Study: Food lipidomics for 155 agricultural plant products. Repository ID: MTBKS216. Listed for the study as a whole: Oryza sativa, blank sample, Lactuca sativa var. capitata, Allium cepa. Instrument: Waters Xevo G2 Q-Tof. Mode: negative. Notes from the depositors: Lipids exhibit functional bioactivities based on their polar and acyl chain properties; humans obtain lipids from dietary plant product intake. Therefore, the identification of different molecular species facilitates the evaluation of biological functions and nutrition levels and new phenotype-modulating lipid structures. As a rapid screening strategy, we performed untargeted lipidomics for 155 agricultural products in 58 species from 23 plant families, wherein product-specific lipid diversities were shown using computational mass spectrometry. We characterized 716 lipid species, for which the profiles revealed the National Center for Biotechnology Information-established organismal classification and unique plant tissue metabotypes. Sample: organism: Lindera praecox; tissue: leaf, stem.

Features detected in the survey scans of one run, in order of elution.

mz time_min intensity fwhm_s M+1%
178.843 0.16 1.3e3 3 -
219.846 0.20 1.0e3 6 -
863.182 0.23 1.3e4 7 50
861.163 0.23 7.5e3 7 35
490.135 0.27 3.6e5 8 28
289.072 0.27 2.4e5 7 18
374.110 0.27 3.0e4 6 -
173.009 0.27 2.2e4 6 -
938.233 0.27 2.2e4 8 -
287.056 0.27 1.8e4 7 -
463.089 0.27 1.7e4 6 -
451.104 0.27 1.5e4 6 31
609.146 0.27 1.3e4 6 -
553.133 0.27 1.2e4 6 -
245.082 0.27 1.1e4 6 -
577.134 0.27 1.0e4 7 22
575.119 0.27 9.0e3 7 34
515.120 0.27 6.5e3 9 -
166.051 0.27 6.0e3 6 -
112.988 0.27 5.8e3 6 -
461.145 0.27 5.4e3 6 -
328.103 0.27 5.0e3 6 -
499.121 0.27 1.6e3 8 -
165.020 0.27 1.6e3 6 -
158.975 0.27 1.4e3 12 -
574.106 0.27 1.4e3 7 -
129.018 0.27 1.4e3 6 -
364.080 0.27 1.3e3 6 -
611.155 0.27 1.2e3 6 -
513.104 0.27 1.2e3 9 -
303.047 0.27 1.1e3 8 -
447.093 0.30 4.1e5 8 -
433.078 0.30 4.1e4 8 25
449.098 0.30 2.4e4 8 -
443.134 0.30 1.6e4 8 -
191.055 0.30 1.2e4 8 -
353.087 0.30 1.0e4 8 -
351.073 0.30 6.0e3 8 -
337.092 0.30 4.3e3 8 -
474.141 0.30 4.1e3 8 -
137.024 0.30 3.4e3 8 -
117.018 0.30 3.1e3 8 -
179.035 0.30 3.0e3 9 -
285.040 0.30 2.9e3 8 -
173.044 0.30 1.5e3 11 -
111.008 0.30 8.9e2 8 -
162.020 0.30 8.4e2 6 -
299.019 0.34 1.4e4 10 27
301.036 0.34 1.1e4 11 18
510.090 0.34 4.2e3 7 43
420.056 0.34 2.5e3 8 -
483.069 0.34 1.2e3 9 -
193.053 0.34 1.2e3 12 -
802.191 0.34 1.1e3 8 -
433.074 0.47 1.4e3 5 -
289.069 0.48 1.4e3 6 -
515.116 0.49 1.1e3 5 -
433.083 0.49 1.0e3 6 -
723.171 0.50 5.5e3 13 44
591.225 0.51 1.0e3 10 -
545.219 0.54 8.8e2 15 -
259.170 0.63 1.2e4 10 18
795.283 0.63 1.3e3 8 -
353.089 0.63 9.2e2 9 -
393.052 0.63 9.0e2 9 -
741.267 0.63 8.8e2 7 -
303.160 0.65 3.8e4 10 21
347.186 0.65 2.2e4 12 23
301.144 0.65 5.2e3 10 -
302.150 0.65 2.6e3 10 -
748.294 0.65 1.3e3 9 -
607.326 0.65 9.9e2 7 -
176.843 0.67 2.0e3 21 -
651.359 0.67 1.1e3 10 -
437.079 0.67 9.8e2 11 -
257.155 0.69 3.1e3 12 24
740.251 0.69 1.6e3 7 -
472.050 0.69 1.4e3 11 -
704.262 0.69 1.1e3 8 70
180.839 0.71 1.7e3 31 -
293.174 0.71 1.0e3 8 -
428.024 0.72 2.3e3 11 -
430.022 0.72 1.7e3 9 -
345.170 0.87 1.0e4 8 24
301.181 0.87 2.7e3 7 23
470.035 0.88 9.9e2 5 -
180.839 0.90 1.3e3 8 -
100.933 0.90 9.7e2 5 -
178.841 0.92 3.2e3 9 -
528.210 0.94 1.5e3 3 -
563.178 0.95 1.1e3 3 -
527.208 1.00 4.0e3 8 -
257.154 1.02 2.4e4 8 22
259.166 1.04 1.4e3 7 -
302.150 1.05 1.5e3 7 -
461.987 1.05 1.5e3 4 -
303.159 1.07 2.9e3 9 -
463.983 1.07 2.5e3 4 -
301.142 1.07 1.3e3 10 -
930.364 1.09 1.3e3 5 -
577.268 1.09 9.3e2 10 -
285.149 1.16 9.5e3 8 21
627.208 1.16 8.6e3 8 51
628.209 1.16 3.9e3 8 62
610.248 1.17 9.6e2 5 -
721.368 1.23 1.6e3 2 -
675.361 1.25 1.1e3 6 58
180.839 1.25 1.0e3 15 -
721.358 1.26 2.2e3 1 -
721.364 1.27 1.9e3 4 -
738.362 1.29 1.5e3 2 23
566.253 1.36 3.1e3 6 31
219.846 1.37 8.7e2 4 -
210.949 1.37 8.7e2 3 -
562.312 1.42 1.5e3 8 -
180.840 1.48 9.6e2 13 -
688.237 1.48 8.5e2 3 -
687.227 1.49 2.2e3 4 -
513.307 1.50 2.5e3 9 42
551.284 1.50 8.5e2 5 -
559.311 1.51 7.4e3 7 33
627.209 1.52 2.3e3 6 43
273.148 1.58 2.5e4 7 22
605.236 1.58 1.3e3 5 -
469.648 1.59 1.1e3 5 -
483.273 1.60 1.3e3 4 -
610.246 1.62 9.2e2 5 38
219.847 1.65 1.2e3 7 -
564.332 1.71 1.9e3 6 -
176.843 1.73 1.3e3 25 -
476.276 1.75 9.8e2 3 -
623.325 1.78 8.7e2 3 -
566.255 1.79 3.4e3 5 55
180.840 1.80 1.1e3 5 -
522.270 1.80 8.8e2 3 -
673.217 1.81 1.6e3 8 -
485.283 1.82 1.6e4 5 29
1100.528 1.85 1.8e3 2 -
629.231 1.85 1.1e3 8 61
1099.510 1.86 1.5e3 3 -
659.232 1.87 3.6e3 6 -
1227.459 1.87 2.1e3 4 106
613.230 1.88 3.7e4 4 53
645.220 1.88 6.9e3 4 48
657.221 1.88 3.7e3 4 63
660.242 1.88 2.9e3 3 -
676.226 1.88 1.6e3 6 -
774.211 1.88 1.1e3 2 -
773.211 1.88 1.0e3 4 -
661.232 1.88 1.0e3 5 -
713.159 1.88 9.7e2 4 39
540.331 1.92 3.9e3 6 -
480.314 1.92 8.5e2 4 -
452.279 1.95 1.9e3 4 19
541.338 1.95 1.0e3 5 -
305.248 1.95 3.9e3 4 25
452.274 1.95 1.5e3 5 23
474.105 1.95 9.5e2 4 -
349.238 1.95 4.5e3 4 23
541.332 1.96 9.4e2 1 -
634.322 1.98 6.3e3 4 31
651.312 1.98 2.2e3 3 35
624.294 1.99 1.5e3 4 -
176.842 2.00 1.5e3 6 -
219.846 2.09 1.1e3 3 -
523.342 2.12 4.7e3 3 35
302.188 2.12 1.3e3 2 -
325.238 2.13 2.3e3 4 -
281.248 2.13 4.5e3 3 -
285.151 2.15 1.2e3 3 -
673.249 2.17 5.4e3 4 63
610.371 2.18 1.2e4 5 31
550.350 2.19 1.6e3 4 32
613.230 2.23 5.5e3 4 50
723.430 2.24 1.2e3 3 -
307.228 2.25 1.2e3 1 -
351.254 2.25 6.5e3 5 23
307.264 2.27 9.4e3 5 21
525.358 2.27 8.9e3 3 34
476.118 2.27 9.3e2 3 -
541.352 2.29 1.3e4 4 9
591.260 2.33 1.5e4 7 44
1183.528 2.33 1.4e4 4 75
559.233 2.34 1.2e3 8 -
313.217 2.36 3.0e3 5 -
515.246 2.37 1.1e3 9 -
277.217 2.39 1.4e4 3 22
333.243 2.39 1.5e3 4 -
180.839 2.39 1.3e3 6 -
525.356 2.41 1.0e3 4 54
327.160 2.42 1.2e3 7 -
1184.529 2.44 3.2e3 4 -
636.421 2.49 8.6e2 3 -
746.459 2.52 1.8e3 3 43
245.229 2.54 1.0e3 2 -
289.218 2.54 1.7e3 3 25
645.411 2.54 1.3e3 5 -
664.424 2.55 9.0e2 2 31
635.391 2.56 9.4e2 4 -
634.409 2.58 1.1e3 2 -
